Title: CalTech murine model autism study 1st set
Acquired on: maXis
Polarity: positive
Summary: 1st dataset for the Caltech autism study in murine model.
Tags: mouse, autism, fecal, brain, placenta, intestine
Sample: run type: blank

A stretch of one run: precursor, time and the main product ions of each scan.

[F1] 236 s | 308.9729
m/z	相対強度
101.0000	9
136.9698	8
152.9471	24
170.9573	39
172.9988	22
175.1305	12
188.9685	31
190.9640	8
191.0149	8
197.0443	9
217.0224	8
226.9792	9
230.9562	19
233.0002	14
248.9685	100
250.9673	20
256.0844	8
266.9711	8
274.0886	11
285.0714	26
292.1018	14
303.0821	11

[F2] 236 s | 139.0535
m/z	相対強度
79.0211	51
80.0258	3
96.9964	5
107.0004	5
116.0062	97
116.0581	5
116.0955	6
116.9763	4
117.0077	15
118.0005	5
120.0162	6
120.0813	4
124.9821	4
125.0103	100
126.0099	17
127.0062	15
127.0264	3
128.0171	11
136.0075	7
137.0209	9

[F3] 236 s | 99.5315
m/z	相対強度
79.0188	43
86.0025	70
87.0039	98
90.9456	58
95.0082	100
97.0286	43

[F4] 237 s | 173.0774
m/z	相対強度
84.9640	9
96.0437	15
96.9612	13
121.0120	5
127.1127	11
132.0052	10
149.9822	9
150.0085	13
150.9430	7
158.9872	8
173.0783	100

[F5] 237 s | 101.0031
m/z	相対強度
76.9992	6
79.0192	19
84.0818	7
88.0237	100
89.0257	6
91.0249	6
95.0087	19
96.9971	11
97.0288	30
98.0313	8
99.0137	11
101.0010	20

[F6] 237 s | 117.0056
m/z	相対強度
78.0121	9
106.9974	23
114.0415	13
117.0064	100

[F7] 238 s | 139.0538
m/z	相対強度
79.0210	96
94.0653	10
97.9957	10
99.9912	12
110.0629	10
116.0067	81
116.1115	13
116.9683	10
117.0027	14
118.0056	12
124.8947	8
125.0098	100
125.1010	5
125.9840	9
126.0084	28
128.0173	33
139.0536	17

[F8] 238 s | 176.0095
m/z	相対強度
76.9964	3
97.0965	3
97.9944	3
114.9699	2
116.0040	8
117.0030	2
117.9998	3
125.0105	16
134.0208	3
136.9995	5
138.0004	3
139.9234	2
146.0073	100
146.1802	4
147.0054	22
154.0099	2
156.9693	3
157.1266	4
167.0341	4
173.1057	3

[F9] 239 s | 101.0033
m/z	相対強度
79.0185	38
86.0029	8
88.0244	92
90.9457	4
95.0070	9
97.0279	64
101.0041	100

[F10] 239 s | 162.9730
m/z	相対強度
84.9396	16
84.9604	100
102.9665	43
123.0857	13
133.0365	12
147.9142	11
162.9724	34

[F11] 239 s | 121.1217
m/z	相対強度
76.9969	5
79.0211	14
86.0053	6
88.0250	8
93.0613	5
95.0082	10
96.9946	6
97.0289	10
98.0155	23
98.0321	7
98.9886	4
100.0154	17
104.0161	12
106.9006	5
107.0161	12
109.0194	36
117.9991	8
118.0253	100
119.0249	7

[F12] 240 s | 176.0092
m/z	相対強度
79.0203	3
90.9740	3
97.9967	3
114.9630	3
115.0344	3
116.0053	37
117.0065	8
118.0058	4
121.0587	3
125.0089	5
126.0050	3
134.9782	3
142.9354	4
145.9749	3
146.0073	100
147.0027	12
148.0049	4
154.0306	4
155.0122	16
158.1290	3
159.0738	2
161.0481	2
